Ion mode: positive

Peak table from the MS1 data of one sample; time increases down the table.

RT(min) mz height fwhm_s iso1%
4.88 648.079 3.1e1 4 -
4.88 413.558 1.4e1 5 -
4.89 649.087 3.6e1 4 -
4.89 1594.329 3.3e1 3 109
4.90 596.168 2.1e1 4 -
4.90 385.127 5.5e1 5 -
4.90 625.164 2.0e1 4 -
4.92 509.119 5.2e1 4 -
4.93 463.121 3.2e1 3 -
4.93 169.976 1.4e1 2 -
4.94 130.966 6.5e1 14 -
4.94 225.076 1.9e1 4 -
4.95 112.961 1.4e1 2 -
4.96 159.962 1.6e1 9 -
4.97 624.281 2.7e1 6 -
4.98 182.193 4.9e1 5 -
4.98 355.120 4.2e1 4 -
4.98 110.018 2.0e1 23 -
4.98 145.926 1.8e1 4 -
5.00 595.167 5.9e1 19 -
5.00 111.986 1.9e1 9 -
5.01 169.976 1.5e1 3 -
5.01 158.003 1.2e1 6 -
5.03 186.957 4.8e1 32 -
5.03 607.187 1.4e1 4 -
5.03 493.125 1.3e1 5 -
5.04 569.321 3.5e1 5 -
5.05 569.811 2.2e1 4 59
5.05 701.186 1.9e1 5 -
5.06 141.960 5.4e1 40 -
5.07 114.975 1.3e1 5 -
5.07 171.992 1.7e1 32 -
5.08 347.075 4.8e1 5 -
5.09 347.080 3.8e1 4 -
5.10 128.952 6.9e1 43 -
5.10 479.112 1.3e1 4 -
5.11 111.018 5.5e1 62 -
5.11 177.057 2.0e1 4 -
5.11 127.038 1.9e1 4 -
5.11 112.956 1.6e1 5 -
5.12 447.179 4.3e1 3 -
5.12 145.930 1.5e1 4 -
5.12 552.246 3.8e1 2 -
5.13 569.186 4.9e1 4 -
5.13 787.207 3.6e1 5 -
5.13 596.159 2.0e1 3 -
5.16 640.188 1.5e1 4 -
5.17 393.200 2.0e1 5 -
5.17 803.224 1.8e1 5 -
5.17 159.960 1.7e1 7 -
5.18 112.015 3.1e1 16 -
5.18 588.328 2.0e1 4 -
5.19 114.971 1.7e1 9 -
5.19 117.934 1.2e1 4 -
5.21 433.115 4.2e1 4 -
5.23 105.034 2.4e1 4 -
5.23 355.093 2.0e1 5 -
5.23 452.002 1.3e1 6 -
5.24 401.156 2.3e1 5 -
5.24 550.239 1.6e1 10 -
5.24 858.189 1.2e1 4 -
5.26 100.507 2.0e1 19 -
5.26 158.003 1.3e1 5 -
5.27 112.955 1.2e1 5 -
5.28 546.045 2.2e1 4 -
5.29 354.093 5.6e1 4 -
5.29 1040.186 4.4e1 4 -
5.29 590.073 3.3e1 5 -
5.29 593.062 2.6e1 5 -
5.29 330.082 2.0e1 4 -
5.29 101.057 1.4e1 2 -
5.30 757.201 3.8e1 5 -
5.30 509.133 2.1e1 5 -
5.30 1042.176 1.6e1 4 -
5.32 829.174 5.5e1 5 43
5.32 110.019 1.7e1 20 -
5.33 591.088 1.7e1 4 -
5.33 211.101 1.2e1 4 -
5.34 507.110 7.2e1 3 -
5.34 351.082 2.2e1 5 -
5.36 195.137 3.6e1 2 -
5.37 111.984 2.2e1 8 -
5.37 159.964 1.6e1 5 -
5.38 520.221 2.8e1 4 -
5.39 141.962 4.8e1 10 -
5.42 100.507 1.8e1 12 -
5.44 775.208 1.8e1 3 -
5.45 660.195 2.2e1 5 -
5.45 159.966 1.9e1 6 -
5.46 141.957 5.2e1 5 -
5.47 110.016 2.2e1 7 -
5.49 175.146 1.8e1 3 -
5.50 186.956 5.4e1 16 -
5.50 154.991 1.3e1 5 -
5.50 112.015 2.7e1 13 -
5.50 771.229 2.3e1 4 -
5.50 114.967 1.2e1 10 -
5.51 141.962 5.0e1 3 -
5.51 331.085 4.4e1 5 -
5.51 771.222 3.0e1 4 -
5.51 788.104 1.4e1 4 -
5.52 711.183 3.0e1 3 -
5.54 115.967 1.9e1 13 -
5.55 141.960 4.8e1 12 -
5.55 143.956 1.3e1 16 -
5.55 156.967 1.2e1 8 -
5.56 557.169 2.4e1 4 -
5.56 802.231 1.9e1 6 -
5.56 102.019 1.3e1 4 -
5.56 171.989 1.3e1 7 -
5.56 592.196 1.2e1 5 -
5.57 145.935 1.7e1 3 -
5.58 186.962 4.7e1 3 -
5.59 433.230 1.5e1 4 -
5.61 111.986 2.0e1 8 -
5.61 169.972 1.9e1 5 -
5.63 660.184 3.2e1 4 -
5.64 719.226 7.1e1 5 -
5.64 563.290 1.6e1 5 -
5.66 143.959 1.5e1 5 -
5.67 158.004 1.4e1 2 -
5.68 567.169 5.2e1 5 -
5.70 112.964 1.8e1 8 -
5.71 771.227 3.3e1 4 -
5.71 110.017 2.0e1 21 -
5.71 171.988 1.6e1 6 -
5.73 128.953 6.3e1 31 -
5.73 691.204 5.8e1 4 -
5.74 111.982 2.4e1 7 -
5.75 771.217 4.5e1 3 -
5.76 213.148 5.0e1 4 -
5.77 141.956 4.4e1 6 -
5.77 114.074 1.3e1 6 -
5.81 145.929 1.3e1 3 -
5.82 139.988 1.4e1 4 -
5.83 182.976 1.9e1 8 -
5.84 111.985 2.0e1 5 -
5.84 468.224 1.7e1 5 -
5.87 115.962 2.3e1 5 -
5.87 169.981 2.1e1 10 -
5.87 156.969 1.7e1 7 -
5.88 186.959 4.7e1 6 -
5.88 111.988 1.9e1 2 -
5.89 237.954 4.5e1 5 -
5.89 329.981 4.0e1 3 -
5.89 139.037 3.9e1 6 -
5.89 100.508 1.8e1 11 -
5.89 171.149 1.5e1 4 -
5.89 775.206 1.4e1 6 -
5.90 121.028 2.3e1 3 -
5.90 233.991 2.2e1 3 -
5.91 115.966 1.6e1 4 -
5.96 145.924 1.3e1 10 -
5.97 130.965 7.1e1 7 -
5.97 154.982 1.4e1 3 -
5.98 186.958 6.3e1 16 -
5.98 687.197 1.5e1 7 -
5.99 241.883 1.3e1 4 -
6.00 114.972 1.6e1 8 -
6.02 159.964 1.3e1 5 -
6.04 699.190 5.2e1 7 53
6.04 631.170 1.6e1 7 -
6.05 112.016 3.2e1 38 -
6.05 112.958 1.7e1 12 -
6.06 353.086 2.5e1 5 -
6.06 115.963 1.6e1 3 -
6.07 659.201 2.7e1 5 -
6.09 149.949 1.5e1 5 -
6.10 111.987 2.4e1 4 -
6.10 145.954 1.2e1 3 -
6.11 169.979 1.9e1 7 -
6.14 241.881 1.2e1 6 -
6.15 689.204 6.8e1 4 -
6.16 100.508 1.8e1 22 -
6.16 115.962 1.6e1 3 -
6.16 102.030 1.2e1 4 -
6.16 141.960 5.0e1 21 -
6.16 110.021 2.0e1 5 -
6.16 629.130 2.0e1 5 -
6.17 141.962 5.5e1 11 -
6.19 154.995 1.4e1 7 -
6.22 557.160 3.7e1 3 -
6.22 111.981 2.6e1 13 -
6.22 171.996 1.3e1 4 -
6.23 149.956 1.2e1 8 -
6.24 112.015 4.1e1 25 -
6.26 158.001 1.7e1 3 -
6.27 689.209 3.2e1 6 -
6.29 430.128 5.7e1 5 -
6.29 431.141 2.9e1 3 -
6.29 149.950 1.8e1 3 -
6.30 430.122 5.5e1 4 -
6.30 179.145 3.8e1 5 -
6.30 145.932 1.8e1 5 -
6.32 161.134 1.4e1 6 -
6.33 515.119 1.4e1 5 -
6.36 613.155 1.8e1 2 -
6.36 100.506 1.5e1 5 -
6.37 186.956 5.1e1 7 -
6.37 559.164 3.1e1 5 -
